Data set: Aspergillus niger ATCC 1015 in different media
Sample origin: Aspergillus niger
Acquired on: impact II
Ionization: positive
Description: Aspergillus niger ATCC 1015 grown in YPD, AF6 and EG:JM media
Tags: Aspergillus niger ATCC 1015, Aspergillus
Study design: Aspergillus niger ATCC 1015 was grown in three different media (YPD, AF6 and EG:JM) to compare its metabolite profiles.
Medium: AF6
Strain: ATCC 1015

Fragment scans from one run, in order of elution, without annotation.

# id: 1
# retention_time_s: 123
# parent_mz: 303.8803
[123.111]=42.7 / [125.863]=37.3 / [128.865]=38.0 / [132.933]=34.0 / [140.100]=36.0 / [172.854]=100.0
[173.864]=48.7 / [190.868]=43.3 / [200.864]=42.7 / [213.863]=32.7 / [219.134]=34.7 / [223.011]=38.0
[248.240]=39.3 / [252.919]=36.0

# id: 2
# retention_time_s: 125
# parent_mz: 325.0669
[224.944]=18.8 / [232.903]=17.6 / [258.859]=25.2 / [267.897]=21.8 / [279.090]=57.9 / [280.091]=16.8
[283.277]=22.3 / [283.885]=16.1 / [285.275]=100.0 / [286.280]=19.1 / [293.062]=21.5 / [309.146]=16.6
[311.311]=56.7 / [316.344]=16.1

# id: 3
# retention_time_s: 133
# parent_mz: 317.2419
[142.972]=40.1 / [148.079]=48.7 / [148.961]=32.9 / [151.072]=34.2 / [167.035]=40.1 / [167.823]=39.5
[175.951]=32.2 / [184.859]=32.2 / [207.900]=35.5 / [211.839]=32.9 / [216.960]=38.8 / [255.061]=32.9
[256.260]=100.0 / [257.266]=82.9

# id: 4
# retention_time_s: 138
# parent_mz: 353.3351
[127.087]=4.1 / [171.150]=6.0 / [185.166]=4.5 / [227.214]=4.3 / [241.229]=6.6 / [309.295]=6.4
[311.309]=100.0 / [312.312]=27.1 / [313.311]=6.2 / [329.320]=63.4 / [330.323]=19.0 / [331.319]=4.0
[353.339]=11.1

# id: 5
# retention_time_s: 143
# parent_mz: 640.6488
[133.046]=23.1 / [157.135]=41.8 / [194.990]=19.9 / [241.234]=24.5 / [253.016]=23.1 / [255.247]=22.2
[291.122]=25.9 / [311.310]=100.0 / [312.313]=48.7 / [329.321]=56.8 / [460.780]=21.0 / [507.317]=42.1
[605.425]=56.2 / [606.425]=21.0

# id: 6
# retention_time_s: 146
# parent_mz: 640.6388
[133.044]=84.0 / [135.022]=41.1 / [171.150]=39.3 / [194.989]=37.1 / [241.228]=67.6 / [311.309]=92.0
[312.308]=31.3 / [327.130]=30.9 / [329.320]=100.0 / [507.319]=36.4 / [509.318]=32.0 / [605.423]=58.5
[606.423]=48.4 / [607.426]=29.4

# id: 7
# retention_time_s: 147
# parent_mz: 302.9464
[113.054]=34.8 / [133.080]=49.7 / [142.072]=35.4 / [183.171]=42.5 / [190.867]=38.1 / [218.860]=40.9
[228.893]=31.5 / [237.145]=100.0 / [243.833]=32.1 / [258.248]=50.3 / [262.851]=77.3 / [282.079]=50.3
[282.276]=33.2 / [284.291]=49.7

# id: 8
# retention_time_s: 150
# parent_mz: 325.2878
[163.144]=15.9 / [168.021]=16.1 / [208.938]=16.9 / [244.859]=21.7 / [245.851]=15.7 / [246.858]=26.3
[261.818]=18.8 / [265.070]=18.8 / [279.091]=47.2 / [280.094]=29.2 / [283.914]=18.1 / [285.275]=100.0
[289.197]=19.5 / [325.289]=62.2

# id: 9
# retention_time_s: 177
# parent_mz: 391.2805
[147.059]=16.6 / [149.017]=100.0 / [229.857]=14.8 / [261.185]=19.3 / [277.917]=19.0 / [279.155]=17.5
[283.167]=18.7 / [300.929]=15.4 / [305.846]=19.0 / [307.029]=20.2 / [314.208]=16.0 / [348.183]=16.3
[370.853]=19.0 / [371.222]=43.1

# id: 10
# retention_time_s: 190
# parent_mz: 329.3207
[222.856]=16.1 / [247.789]=15.5 / [250.998]=15.5 / [257.246]=18.1 / [262.833]=16.6 / [267.264]=23.8
[272.875]=28.5 / [283.281]=16.8 / [285.275]=100.0 / [286.833]=17.6 / [311.310]=59.1 / [312.311]=15.8
[326.294]=17.4 / [329.321]=30.8

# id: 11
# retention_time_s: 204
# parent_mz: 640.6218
[295.277]=18.2 / [311.310]=80.0 / [312.313]=38.1 / [329.321]=24.0 / [330.318]=18.8 / [371.316]=29.7
[373.312]=19.7 / [385.328]=13.2 / [405.321]=12.3 / [507.317]=68.9 / [509.315]=18.5 / [605.425]=59.8
[606.432]=23.9 / [640.630]=100.0

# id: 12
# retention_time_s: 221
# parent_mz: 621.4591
[127.087]=32.4 / [157.134]=67.6 / [178.995]=45.9 / [179.994]=28.1 / [210.005]=31.3 / [246.016]=30.8
[261.904]=30.3 / [277.105]=68.7 / [309.168]=29.2 / [324.190]=28.6 / [432.876]=35.1 / [479.247]=30.3
[507.318]=38.4 / [605.424]=100.0

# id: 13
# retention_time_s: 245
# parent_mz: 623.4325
[210.005]=16.6 / [366.138]=11.1 / [369.050]=12.0 / [439.751]=12.6 / [448.957]=11.8 / [490.706]=11.5
[504.701]=12.2 / [507.316]=84.5 / [508.314]=12.9 / [568.830]=11.3 / [592.195]=11.3 / [605.426]=100.0
[606.424]=85.6 / [608.422]=19.4

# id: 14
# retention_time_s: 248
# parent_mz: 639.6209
[133.043]=49.7 / [167.173]=36.1 / [171.152]=34.0 / [241.229]=28.6 / [259.243]=28.9 / [309.133]=32.6
[311.309]=100.0 / [313.295]=25.5 / [329.322]=40.8 / [507.316]=32.3 / [605.424]=59.2 / [606.431]=27.2
[607.427]=27.9 / [639.627]=23.8

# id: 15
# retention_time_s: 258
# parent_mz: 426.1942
[121.096]=20.7 / [125.018]=11.2 / [133.043]=85.5 / [159.074]=17.7 / [167.101]=13.1 / [177.085]=100.0
[178.088]=18.2 / [179.049]=23.5 / [180.051]=16.6 / [195.095]=36.3 / [196.014]=11.3 / [196.099]=30.6
[256.261]=12.4 / [295.190]=15.7

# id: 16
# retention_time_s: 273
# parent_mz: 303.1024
[135.072]=14.1 / [149.090]=70.3 / [150.092]=16.6 / [159.073]=13.7 / [176.923]=16.4 / [177.085]=100.0
[190.866]=13.5 / [195.096]=55.4 / [209.942]=16.2 / [217.949]=13.7 / [227.914]=13.5 / [230.899]=13.0
[247.238]=13.5 / [284.290]=24.2

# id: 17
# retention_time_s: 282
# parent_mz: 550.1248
[222.028]=100.0 / [223.034]=36.8 / [240.003]=83.3 / [240.038]=49.1 / [241.046]=55.4 / [258.007]=31.5
[266.019]=53.2 / [275.981]=35.4 / [284.031]=55.7 / [301.997]=58.0 / [303.004]=90.8 / [320.008]=87.4
[321.014]=44.4 / [325.085]=38.5

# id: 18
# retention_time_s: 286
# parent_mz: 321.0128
[149.090]=15.5 / [167.100]=9.6 / [177.085]=38.1 / [178.090]=4.0 / [195.096]=100.0 / [196.100]=13.9
[213.107]=5.5 / [285.093]=21.8

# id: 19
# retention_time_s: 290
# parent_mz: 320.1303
[121.058]=5.7 / [121.095]=18.0 / [122.100]=4.9 / [131.079]=54.3 / [132.083]=9.3 / [149.090]=100.0
[150.094]=16.8 / [153.048]=4.7 / [159.074]=10.5 / [167.101]=16.1 / [168.103]=7.5 / [177.085]=54.7
[195.096]=25.1 / [279.089]=5.9

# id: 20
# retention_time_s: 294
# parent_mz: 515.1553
[183.142]=18.0 / [194.034]=45.6 / [196.049]=26.1 / [202.977]=14.9 / [212.044]=33.2 / [221.134]=19.1
[223.037]=69.8 / [238.023]=20.3 / [239.034]=29.9 / [240.039]=100.0 / [241.047]=64.7 / [267.026]=25.0
[282.278]=16.1 / [285.041]=22.3

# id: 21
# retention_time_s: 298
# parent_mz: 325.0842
[178.090]=26.4 / [195.096]=76.5 / [196.099]=91.7 / [197.102]=19.1 / [198.107]=19.1 / [235.088]=24.7
[253.099]=72.6 / [267.264]=21.7 / [279.091]=26.2 / [281.094]=36.3 / [284.293]=17.6 / [285.276]=100.0
[286.277]=31.4 / [325.088]=41.8

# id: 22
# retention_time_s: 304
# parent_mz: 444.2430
[133.079]=100.0 / [149.091]=45.0 / [167.028]=68.7 / [190.994]=46.6 / [218.052]=51.9 / [223.036]=51.9
[257.819]=51.9 / [275.066]=42.7 / [285.108]=45.8 / [307.832]=50.4 / [310.091]=46.6 / [313.197]=48.9
[358.962]=45.8 / [362.915]=43.5

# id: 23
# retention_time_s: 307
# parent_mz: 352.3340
[111.056]=28.2 / [130.101]=27.3 / [147.073]=38.3 / [149.090]=68.4 / [151.105]=28.2 / [154.003]=27.8
[177.086]=100.0 / [197.891]=28.2 / [211.185]=27.8 / [213.108]=38.7 / [215.079]=28.7 / [215.139]=33.0
[220.067]=31.6 / [251.215]=27.8

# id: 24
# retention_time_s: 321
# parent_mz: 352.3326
[125.018]=47.4 / [155.101]=100.0 / [157.133]=71.5 / [169.117]=47.4 / [172.125]=49.6 / [191.980]=56.2
[207.891]=54.0 / [224.923]=49.6 / [237.046]=55.5 / [248.905]=44.5 / [263.823]=46.7 / [266.079]=51.1
[268.055]=43.8 / [336.192]=63.5

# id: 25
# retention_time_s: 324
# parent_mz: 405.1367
[111.002]=4.9 / [129.011]=42.4 / [131.079]=12.2 / [138.995]=5.3 / [149.090]=70.8 / [150.093]=9.0
[157.006]=6.2 / [159.076]=8.3 / [167.101]=25.8 / [177.085]=75.1 / [178.088]=7.8 / [195.096]=100.0
[196.100]=8.3 / [213.106]=22.2

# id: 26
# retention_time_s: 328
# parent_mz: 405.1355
[121.095]=10.8 / [129.012]=69.7 / [131.078]=19.0 / [132.082]=19.2 / [134.098]=9.6 / [149.090]=90.5
[159.072]=11.6 / [167.099]=21.6 / [177.085]=60.8 / [178.090]=12.7 / [195.096]=100.0 / [196.100]=15.5
[281.099]=22.3 / [323.107]=14.3

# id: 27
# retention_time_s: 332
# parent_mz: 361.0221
[123.037]=13.9 / [135.038]=14.7 / [149.090]=48.6 / [150.974]=14.5 / [159.075]=20.7 / [177.084]=53.8
[195.095]=33.3 / [195.113]=16.7 / [258.917]=100.0 / [260.896]=28.5 / [262.895]=15.3 / [274.912]=76.9
[286.886]=18.7 / [313.120]=13.7

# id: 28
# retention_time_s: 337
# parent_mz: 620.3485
[155.094]=53.7 / [185.040]=33.8 / [187.145]=38.1 / [194.990]=52.0 / [195.094]=100.0 / [197.077]=46.3
[205.102]=66.2 / [229.065]=35.1 / [291.125]=42.0 / [298.070]=28.6 / [307.121]=43.3 / [314.117]=29.0
[319.112]=62.8 / [605.421]=47.6

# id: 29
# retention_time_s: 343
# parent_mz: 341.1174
[151.070]=28.6 / [176.924]=35.1 / [180.133]=37.1 / [184.915]=35.9 / [198.950]=33.5 / [200.950]=28.6
[202.926]=84.5 / [216.942]=61.2 / [232.956]=50.6 / [243.930]=31.0 / [281.887]=28.2 / [283.019]=100.0
[292.220]=28.2 / [297.033]=46.9

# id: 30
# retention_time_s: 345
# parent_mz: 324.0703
[121.099]=16.1 / [131.078]=10.4 / [149.090]=23.9 / [154.117]=60.0 / [171.146]=11.0 / [180.938]=100.0
[195.095]=10.4 / [196.934]=49.0 / [198.949]=87.4 / [199.950]=15.2 / [200.948]=11.8 / [216.960]=11.4
[232.955]=24.7 / [279.090]=29.6

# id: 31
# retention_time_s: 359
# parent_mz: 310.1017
[155.051]=52.0 / [156.057]=88.0 / [172.856]=30.0 / [186.094]=88.0 / [186.915]=31.0 / [188.071]=54.0
[190.834]=37.5 / [198.014]=46.0 / [200.102]=35.0 / [212.983]=33.0 / [218.892]=31.5 / [237.874]=70.5
[239.145]=34.0 / [263.078]=100.0

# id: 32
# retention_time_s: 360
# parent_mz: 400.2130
[131.080]=27.9 / [153.083]=27.9 / [156.133]=36.7 / [159.073]=48.4 / [177.086]=42.3 / [187.107]=30.2
[202.162]=26.5 / [232.840]=28.4 / [243.086]=27.9 / [279.979]=28.4 / [280.219]=43.7 / [303.000]=29.3
[315.085]=26.5 / [400.211]=100.0

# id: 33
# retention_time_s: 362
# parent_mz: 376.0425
[177.085]=34.5 / [195.096]=100.0 / [196.048]=44.4 / [196.097]=27.0 / [213.107]=53.9 / [240.041]=44.4
[249.926]=36.5 / [267.933]=43.0 / [274.074]=32.3 / [274.914]=62.5 / [286.045]=70.5 / [343.011]=33.4
[344.991]=44.6 / [358.029]=26.4

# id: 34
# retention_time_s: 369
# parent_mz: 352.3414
[127.087]=8.0 / [157.134]=4.6 / [171.151]=4.1 / [199.181]=4.4 / [227.214]=5.2 / [241.230]=8.1
[309.294]=8.2 / [311.310]=100.0 / [312.312]=20.4 / [329.320]=58.8 / [330.323]=16.7

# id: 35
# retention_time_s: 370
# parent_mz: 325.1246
[131.078]=39.4 / [142.950]=23.6 / [145.095]=23.2 / [149.090]=100.0 / [154.118]=28.3 / [167.100]=45.7
[177.085]=24.0 / [180.957]=24.0 / [193.007]=24.0 / [195.096]=35.4 / [208.939]=26.0 / [215.984]=25.6
[263.076]=33.5 / [307.066]=23.6

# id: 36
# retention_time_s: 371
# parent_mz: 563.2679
[125.018]=8.2 / [149.091]=11.8 / [155.100]=18.6 / [177.085]=32.6 / [195.096]=100.0 / [196.099]=13.1
[213.107]=30.0 / [269.136]=14.1 / [287.145]=21.8 / [315.138]=26.2 / [319.114]=45.1 / [320.117]=10.1
[509.239]=14.5 / [510.242]=9.1

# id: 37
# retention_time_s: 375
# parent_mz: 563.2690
[143.027]=12.3 / [149.091]=18.9 / [155.100]=52.8 / [156.104]=11.3 / [177.085]=56.0 / [178.088]=11.3
[195.096]=100.0 / [213.106]=28.0 / [269.134]=13.4 / [287.145]=16.5 / [315.142]=39.7 / [319.115]=39.6
[320.119]=14.1 / [509.237]=28.8

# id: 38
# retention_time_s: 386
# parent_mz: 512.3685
[154.116]=49.0 / [155.122]=9.4 / [171.143]=100.0 / [172.146]=7.8 / [195.096]=8.8 / [215.972]=10.9
[305.219]=15.2 / [306.223]=7.5 / [308.219]=8.8 / [323.228]=25.9 / [324.231]=7.2 / [325.247]=29.5
[341.239]=19.1 / [387.164]=9.0

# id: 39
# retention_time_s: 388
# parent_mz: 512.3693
[154.116]=38.2 / [171.143]=100.0 / [172.148]=9.1 / [192.956]=6.3 / [202.952]=7.8 / [215.972]=9.1
[305.218]=10.1 / [307.236]=5.1 / [308.218]=8.1 / [323.229]=21.8 / [324.231]=9.5 / [325.245]=21.3
[326.249]=6.8 / [341.243]=11.5

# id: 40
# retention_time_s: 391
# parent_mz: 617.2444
[129.012]=8.5 / [149.090]=5.4 / [177.084]=6.8 / [195.096]=29.5 / [196.100]=7.9 / [213.105]=12.3
[323.109]=100.0 / [324.113]=11.1 / [341.118]=5.3

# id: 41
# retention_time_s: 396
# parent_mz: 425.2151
[121.093]=21.6 / [135.041]=17.3 / [149.089]=19.5 / [154.115]=27.3 / [167.101]=52.7 / [171.021]=22.2
[177.086]=57.9 / [195.097]=100.0 / [207.941]=16.8 / [226.049]=29.5 / [275.018]=20.5 / [305.001]=17.6
[306.857]=16.8 / [384.433]=23.2

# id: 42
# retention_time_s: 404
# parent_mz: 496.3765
[154.117]=62.5 / [169.012]=4.9 / [171.143]=100.0 / [172.148]=6.0 / [182.147]=6.8 / [208.830]=5.7
[229.080]=5.4 / [239.026]=5.2 / [253.018]=4.9 / [277.025]=5.2 / [290.206]=6.2 / [325.247]=11.8
[337.093]=5.5 / [350.214]=5.2

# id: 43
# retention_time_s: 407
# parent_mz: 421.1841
[133.077]=35.2 / [149.090]=54.2 / [154.117]=50.9 / [169.114]=57.4 / [177.084]=35.6 / [195.096]=100.0
[244.109]=38.0 / [246.973]=38.0 / [268.038]=37.0 / [281.106]=40.7 / [295.190]=37.5 / [297.185]=33.8
[323.102]=36.6 / [324.263]=48.1

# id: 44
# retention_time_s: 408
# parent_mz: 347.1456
[137.100]=65.2 / [148.926]=48.9 / [149.089]=100.0 / [153.048]=48.1 / [166.896]=50.4 / [167.079]=45.9
[169.083]=56.3 / [171.094]=46.7 / [176.923]=64.5 / [201.138]=55.6 / [204.933]=78.5 / [215.860]=45.9
[266.125]=62.9 / [326.243]=47.4

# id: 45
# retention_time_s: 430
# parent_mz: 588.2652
[131.080]=4.3 / [149.090]=9.5 / [167.100]=10.6 / [177.085]=52.5 / [195.096]=100.0 / [196.099]=6.9
[213.107]=9.9 / [295.113]=6.3 / [323.109]=43.2 / [324.112]=14.6 / [356.087]=4.1 / [374.098]=4.2
[381.111]=6.0

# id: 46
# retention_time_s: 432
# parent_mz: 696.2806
[180.054]=18.1 / [181.997]=19.3 / [222.028]=19.7 / [224.044]=100.0 / [240.039]=21.9 / [242.056]=40.4
[269.043]=45.2 / [286.047]=46.5 / [287.053]=19.5 / [304.057]=25.8 / [368.089]=27.4 / [392.161]=20.1
[421.164]=27.6 / [438.169]=19.2

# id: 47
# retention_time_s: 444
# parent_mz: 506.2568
[153.083]=11.1 / [177.084]=37.6 / [192.955]=11.9 / [195.096]=60.4 / [196.100]=17.7 / [202.951]=13.2
[213.106]=100.0 / [214.110]=11.2 / [215.971]=29.4 / [230.242]=9.7 / [268.296]=19.5 / [365.191]=27.2
[407.204]=52.5 / [408.210]=13.2

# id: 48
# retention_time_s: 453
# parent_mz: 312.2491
[141.085]=100.0 / [143.098]=48.9 / [151.107]=62.1 / [163.140]=65.7 / [165.120]=59.1 / [168.865]=81.7
[173.126]=69.3 / [195.133]=70.8 / [195.166]=50.3 / [200.855]=69.3 / [218.862]=51.8 / [237.877]=54.0
[275.197]=59.1 / [281.186]=51.1

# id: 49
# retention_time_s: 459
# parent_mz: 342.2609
[121.094]=79.4 / [135.073]=64.9 / [135.110]=86.9 / [147.110]=50.0 / [149.127]=65.8 / [163.105]=51.8
[165.121]=100.0 / [167.135]=51.3 / [173.127]=53.5 / [177.121]=48.7 / [183.133]=49.6 / [240.228]=65.3
[243.204]=62.7 / [277.216]=57.5

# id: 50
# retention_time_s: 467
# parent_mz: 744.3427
[149.092]=6.0 / [177.086]=19.1 / [178.088]=5.7 / [195.096]=100.0 / [196.098]=8.8 / [213.107]=16.1
[285.092]=43.5 / [479.187]=6.3 / [571.471]=7.3

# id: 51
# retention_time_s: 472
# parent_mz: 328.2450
[121.096]=92.4 / [125.053]=62.7 / [133.096]=66.2 / [141.086]=64.8 / [149.089]=64.8 / [151.106]=67.6
[165.085]=55.2 / [167.137]=100.0 / [193.152]=45.5 / [226.249]=57.2 / [227.880]=65.5 / [245.113]=77.9
[250.825]=68.9 / [277.210]=56.5

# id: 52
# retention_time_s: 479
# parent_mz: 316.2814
[119.078]=11.5 / [121.093]=13.2 / [123.073]=11.0 / [123.110]=14.8 / [137.089]=13.5 / [147.111]=14.0
[151.104]=10.1 / [154.119]=12.1 / [203.144]=11.2 / [203.171]=12.6 / [219.172]=30.1 / [255.227]=100.0
[256.233]=21.7 / [256.259]=9.8

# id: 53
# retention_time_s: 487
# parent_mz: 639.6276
[258.276]=13.1 / [294.239]=13.8 / [298.272]=5.3 / [311.308]=11.5 / [312.310]=7.7 / [313.269]=5.9
[327.225]=11.3 / [328.249]=6.4 / [329.320]=5.3 / [371.314]=8.0 / [605.429]=9.6 / [606.429]=7.4
[607.427]=7.5 / [639.629]=100.0

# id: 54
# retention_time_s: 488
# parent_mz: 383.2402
[149.089]=25.2 / [151.103]=28.1 / [175.011]=40.7 / [190.079]=56.7 / [223.925]=26.9 / [233.149]=27.7
[258.275]=100.0 / [274.076]=27.3 / [275.119]=29.0 / [279.228]=29.4 / [299.070]=25.6 / [308.198]=27.7
[308.289]=38.2 / [369.160]=37.4

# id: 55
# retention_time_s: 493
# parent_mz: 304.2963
[212.232]=100.0 / [213.236]=21.8 / [304.295]=23.8

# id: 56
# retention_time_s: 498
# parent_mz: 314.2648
[123.075]=38.4 / [135.113]=54.9 / [147.111]=71.4 / [155.101]=95.6 / [156.882]=44.7 / [159.014]=92.9
[163.107]=60.7 / [203.138]=45.5 / [219.168]=100.0 / [246.888]=40.2 / [247.200]=60.3 / [255.226]=48.7
[258.190]=40.2 / [294.210]=43.3

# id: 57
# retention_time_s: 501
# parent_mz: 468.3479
[156.131]=100.0 / [162.985]=12.2 / [171.144]=14.8 / [190.120]=78.4 / [191.124]=18.3 / [195.097]=13.5
[277.212]=42.5 / [279.227]=33.5 / [311.153]=13.1 / [341.034]=14.1 / [393.086]=17.8 / [393.113]=14.1
[465.352]=13.7 / [468.350]=76.4

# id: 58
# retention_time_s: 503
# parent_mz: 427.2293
[131.079]=16.7 / [133.095]=16.0 / [137.100]=18.3 / [149.090]=69.1 / [150.093]=14.9 / [167.100]=22.6
[177.085]=69.1 / [178.088]=9.8 / [195.096]=100.0 / [196.099]=10.9 / [213.105]=11.3 / [219.169]=14.0
[259.202]=8.3 / [327.040]=18.5

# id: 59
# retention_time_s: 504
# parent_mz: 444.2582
[121.095]=6.7 / [123.111]=7.9 / [131.079]=5.8 / [149.089]=25.8 / [151.105]=7.7 / [153.049]=4.3
[167.101]=16.7 / [177.085]=41.5 / [195.096]=68.4 / [196.098]=12.2 / [213.109]=8.2 / [354.216]=100.0
[355.219]=20.9 / [356.214]=29.8

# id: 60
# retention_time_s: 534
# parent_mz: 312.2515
[121.095]=62.0 / [123.110]=35.9 / [125.090]=27.9 / [130.152]=36.2 / [147.112]=28.6 / [149.124]=35.4
[151.070]=32.5 / [159.014]=34.1 / [159.110]=30.2 / [247.200]=100.0 / [248.207]=28.6 / [255.227]=32.3
[268.295]=36.2 / [275.198]=61.2

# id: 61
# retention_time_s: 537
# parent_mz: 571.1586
[313.272]=1.2 / [470.098]=1.3 / [472.111]=1.5 / [473.114]=1.7 / [498.094]=10.8 / [499.095]=1.4
[513.115]=1.4 / [514.126]=3.4 / [515.126]=1.4 / [525.117]=1.7 / [541.112]=1.2 / [556.135]=22.7
[557.139]=7.3 / [571.159]=100.0

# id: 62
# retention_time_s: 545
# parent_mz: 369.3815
[123.111]=4.5 / [149.126]=4.2 / [161.125]=5.6 / [245.224]=8.9 / [263.233]=13.7 / [283.261]=5.4
[311.292]=4.7 / [324.323]=100.0 / [325.326]=25.0 / [326.333]=4.1 / [369.378]=4.5

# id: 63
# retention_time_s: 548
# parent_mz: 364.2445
[119.079]=11.8 / [156.972]=9.4 / [174.052]=21.8 / [206.109]=12.5 / [221.186]=10.0 / [233.092]=11.8
[244.211]=11.1 / [295.184]=11.2 / [317.055]=9.9 / [318.237]=44.4 / [319.238]=19.6 / [320.254]=28.8
[324.322]=100.0 / [364.243]=77.7

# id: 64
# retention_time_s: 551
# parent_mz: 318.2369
[155.988]=51.8 / [161.127]=72.0 / [164.866]=49.0 / [165.122]=47.6 / [169.117]=62.3 / [173.091]=44.1
[183.995]=81.8 / [208.881]=45.5 / [219.170]=74.8 / [233.854]=47.6 / [256.229]=86.7 / [256.257]=100.0
[306.747]=50.3 / [318.239]=60.2

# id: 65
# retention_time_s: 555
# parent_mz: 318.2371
[131.043]=25.1 / [133.924]=31.6 / [142.115]=42.8 / [170.861]=42.8 / [174.977]=27.7 / [180.134]=27.7
[203.137]=52.4 / [203.956]=27.3 / [219.168]=100.0 / [221.194]=27.3 / [235.030]=39.0 / [255.228]=34.2
[257.914]=28.1 / [270.240]=33.3

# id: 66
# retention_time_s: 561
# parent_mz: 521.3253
[133.080]=54.8 / [155.093]=33.4 / [175.091]=23.1 / [177.106]=87.3 / [220.125]=32.6 / [221.132]=75.6
[225.122]=100.0 / [226.124]=37.2 / [269.151]=54.0 / [299.196]=22.9 / [309.187]=28.6 / [318.239]=33.3
[330.209]=23.0 / [336.250]=26.2

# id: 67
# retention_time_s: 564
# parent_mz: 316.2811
[135.110]=6.3 / [184.858]=7.0 / [219.169]=9.9 / [233.185]=4.3 / [235.847]=4.2 / [254.244]=17.1
[255.228]=100.0 / [256.231]=20.4 / [256.259]=4.9 / [257.234]=5.6 / [298.270]=36.7 / [299.274]=22.4

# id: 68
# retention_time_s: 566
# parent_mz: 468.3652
[125.126]=56.8 / [140.100]=45.3 / [151.140]=60.4 / [158.149]=58.3 / [170.110]=91.2 / [172.129]=73.4
[175.140]=100.0 / [197.044]=45.3 / [244.058]=53.7 / [263.232]=49.0 / [279.229]=45.3 / [283.170]=46.4
[296.257]=55.7 / [416.320]=47.9

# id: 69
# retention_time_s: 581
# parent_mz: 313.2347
[131.080]=33.1 / [135.074]=38.2 / [135.112]=34.6 / [137.089]=42.1 / [159.015]=37.4 / [159.111]=54.7
[169.115]=75.6 / [179.100]=39.4 / [186.016]=33.1 / [219.171]=33.8 / [247.202]=100.0 / [255.229]=50.8
[268.296]=68.5 / [293.208]=49.2

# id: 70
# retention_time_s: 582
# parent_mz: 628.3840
[294.237]=6.0 / [296.254]=14.2 / [298.270]=5.0 / [318.237]=100.0 / [319.240]=17.4 / [320.251]=12.3
[332.250]=6.2 / [334.234]=11.8 / [335.218]=5.2 / [336.249]=24.3 / [415.248]=7.0 / [459.278]=4.8
[611.358]=7.6 / [628.383]=12.6

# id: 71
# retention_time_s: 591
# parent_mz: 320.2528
[121.058]=26.6 / [137.101]=46.4 / [149.055]=30.0 / [155.987]=30.8 / [161.128]=34.6 / [165.086]=36.3
[179.136]=40.5 / [179.924]=27.0 / [202.861]=27.9 / [219.169]=100.0 / [220.047]=27.9 / [226.053]=27.0
[242.796]=34.2 / [282.308]=36.7

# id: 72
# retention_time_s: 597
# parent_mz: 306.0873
[111.042]=40.6 / [132.932]=69.6 / [153.122]=77.2 / [172.855]=77.2 / [188.996]=65.2 / [204.930]=39.3
[229.026]=46.4 / [245.058]=40.6 / [247.074]=100.0 / [247.202]=98.2 / [248.076]=45.5 / [264.023]=41.5
[303.276]=39.7 / [304.296]=46.9

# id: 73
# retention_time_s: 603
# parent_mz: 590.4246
[165.084]=29.1 / [177.105]=58.9 / [209.112]=24.8 / [211.024]=25.3 / [233.220]=32.2 / [245.221]=26.2
[247.202]=57.5 / [279.227]=65.4 / [280.261]=39.4 / [291.228]=100.0 / [292.233]=28.9 / [296.255]=59.7
[307.088]=21.7 / [318.240]=40.1

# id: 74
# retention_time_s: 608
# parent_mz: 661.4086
[133.080]=48.5 / [177.106]=100.0 / [199.120]=26.0 / [221.133]=76.7 / [243.146]=29.2 / [251.139]=24.7
[302.242]=39.4 / [327.170]=23.3 / [329.186]=69.8 / [330.190]=26.5 / [336.248]=33.3 / [348.247]=38.4
[373.214]=40.4 / [477.278]=44.2

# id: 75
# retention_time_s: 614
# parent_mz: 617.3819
[133.079]=41.7 / [177.106]=75.1 / [199.119]=32.0 / [221.132]=56.5 / [225.122]=36.5 / [251.139]=26.3
[265.160]=43.3 / [269.149]=25.3 / [318.238]=29.3 / [327.171]=29.2 / [329.187]=100.0 / [353.212]=23.8
[373.214]=55.5 / [477.277]=35.6

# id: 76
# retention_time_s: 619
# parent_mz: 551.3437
[133.080]=42.0 / [177.106]=100.0 / [221.133]=52.7 / [225.122]=40.0 / [251.139]=36.1 / [257.243]=25.6
[265.162]=21.4 / [309.187]=23.4 / [329.187]=75.0 / [371.224]=76.6 / [373.211]=77.8 / [477.276]=32.9
[506.527]=22.6 / [539.414]=56.2

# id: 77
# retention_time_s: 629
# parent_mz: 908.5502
[133.079]=38.5 / [177.106]=38.9 / [221.133]=16.2 / [225.123]=35.3 / [251.139]=35.3 / [253.154]=18.3
[269.149]=17.5 / [327.171]=20.4 / [329.187]=100.0 / [330.191]=22.7 / [373.213]=37.5 / [374.217]=13.8
[477.277]=16.8 / [478.281]=13.9

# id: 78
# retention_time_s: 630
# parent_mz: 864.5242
[133.079]=52.7 / [177.106]=68.6 / [221.133]=23.4 / [225.122]=49.0 / [251.138]=45.6 / [253.153]=23.8
[269.149]=36.9 / [329.187]=100.0 / [330.190]=27.3 / [373.213]=75.1 / [374.217]=20.7 / [477.277]=32.9
[639.373]=21.3 / [677.549]=19.1

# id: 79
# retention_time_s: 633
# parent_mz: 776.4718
[133.080]=51.1 / [177.106]=72.2 / [221.133]=26.7 / [225.122]=67.3 / [251.138]=48.7 / [269.150]=80.8
[313.175]=37.4 / [327.170]=30.2 / [329.187]=100.0 / [330.192]=35.0 / [373.214]=56.5 / [447.258]=32.3
[551.322]=47.9 / [552.322]=20.6

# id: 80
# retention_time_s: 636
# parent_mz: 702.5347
[133.080]=83.9 / [134.084]=10.0 / [175.090]=13.8 / [177.106]=100.0 / [205.103]=15.3 / [221.133]=37.3
[265.160]=22.4 / [291.227]=41.6 / [309.185]=11.4 / [318.235]=21.5 / [366.261]=9.0 / [371.224]=10.9
[459.275]=13.6 / [503.305]=23.6

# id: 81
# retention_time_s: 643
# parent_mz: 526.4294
[133.079]=100.0 / [177.106]=71.7 / [178.111]=8.2 / [195.117]=8.9 / [209.112]=8.6 / [221.134]=7.1
[239.143]=29.6 / [247.202]=15.0 / [274.912]=6.8 / [283.172]=20.7 / [291.227]=17.0 / [327.198]=67.1
[328.202]=10.0 / [359.202]=11.5

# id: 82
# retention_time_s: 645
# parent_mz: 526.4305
[133.079]=100.0 / [165.085]=7.3 / [177.106]=96.9 / [209.113]=10.2 / [221.134]=11.5 / [239.144]=17.1
[247.201]=20.5 / [274.911]=9.7 / [283.171]=38.0 / [291.229]=35.6 / [327.198]=65.5 / [328.202]=10.1
[359.203]=19.9 / [506.528]=7.3

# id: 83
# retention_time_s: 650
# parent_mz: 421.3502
[117.087]=5.4 / [133.080]=28.9 / [149.016]=6.8 / [172.021]=6.1 / [177.106]=14.4 / [195.116]=11.7
[219.130]=10.1 / [239.144]=25.8 / [256.260]=100.0 / [257.262]=6.9 / [292.797]=8.4 / [313.268]=7.3
[331.157]=5.5 / [419.274]=7.1

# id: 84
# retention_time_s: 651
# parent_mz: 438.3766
[121.058]=19.2 / [133.079]=69.3 / [154.116]=39.9 / [165.086]=20.3 / [171.143]=21.9 / [177.107]=36.2
[195.117]=38.0 / [227.196]=14.0 / [239.144]=100.0 / [240.149]=18.0 / [242.170]=22.7 / [247.201]=13.7
[270.236]=15.0 / [271.150]=20.4

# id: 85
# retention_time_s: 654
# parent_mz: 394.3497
[115.957]=14.7 / [133.079]=95.1 / [142.118]=15.2 / [149.016]=44.6 / [151.090]=29.7 / [158.148]=23.2
[177.105]=31.4 / [195.117]=100.0 / [196.119]=23.7 / [262.174]=13.9 / [278.780]=13.6 / [295.270]=21.8
[351.188]=14.4 / [379.311]=31.8

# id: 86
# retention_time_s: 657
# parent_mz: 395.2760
[133.079]=66.2 / [149.016]=63.1 / [151.089]=36.1 / [158.147]=100.0 / [195.117]=91.0 / [196.121]=37.2
[236.011]=44.7 / [247.203]=44.7 / [256.259]=60.2 / [268.091]=38.7 / [296.291]=58.3 / [302.239]=42.5
[303.791]=46.2 / [369.189]=37.6

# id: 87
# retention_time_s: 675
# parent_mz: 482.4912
[226.248]=100.0 / [227.251]=17.9 / [244.259]=29.5 / [245.262]=5.9 / [283.259]=54.7 / [284.262]=10.5
[480.512]=15.8 / [482.491]=24.3

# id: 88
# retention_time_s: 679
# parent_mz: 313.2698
[135.073]=30.2 / [141.084]=21.6 / [142.116]=18.3 / [147.110]=27.0 / [149.089]=60.4 / [165.085]=20.7
[165.121]=31.5 / [193.153]=23.4 / [247.202]=57.2 / [255.227]=73.5 / [256.260]=100.0 / [275.199]=20.8
[293.209]=27.8 / [294.211]=18.0

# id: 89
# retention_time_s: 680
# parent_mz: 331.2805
[123.111]=53.1 / [137.125]=55.1 / [155.102]=36.9 / [173.128]=30.3 / [179.137]=55.1 / [181.116]=29.5
[206.109]=64.2 / [220.127]=80.3 / [227.196]=52.2 / [239.232]=100.0 / [240.233]=41.6 / [240.263]=53.1
[257.244]=46.9 / [313.271]=57.6

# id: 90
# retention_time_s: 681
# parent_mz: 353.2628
[137.100]=100.0 / [185.007]=36.1 / [194.110]=33.7 / [204.080]=40.0 / [220.126]=29.6 / [236.121]=61.6
[247.238]=28.7 / [248.119]=35.2 / [276.153]=45.1 / [282.274]=41.7 / [290.169]=45.8 / [310.164]=48.6
[339.204]=52.9 / [350.226]=49.7

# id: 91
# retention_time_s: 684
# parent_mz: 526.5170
[270.275]=86.1 / [271.278]=14.6 / [283.259]=75.1 / [284.263]=16.2 / [288.285]=4.3 / [506.527]=3.7
[526.517]=100.0
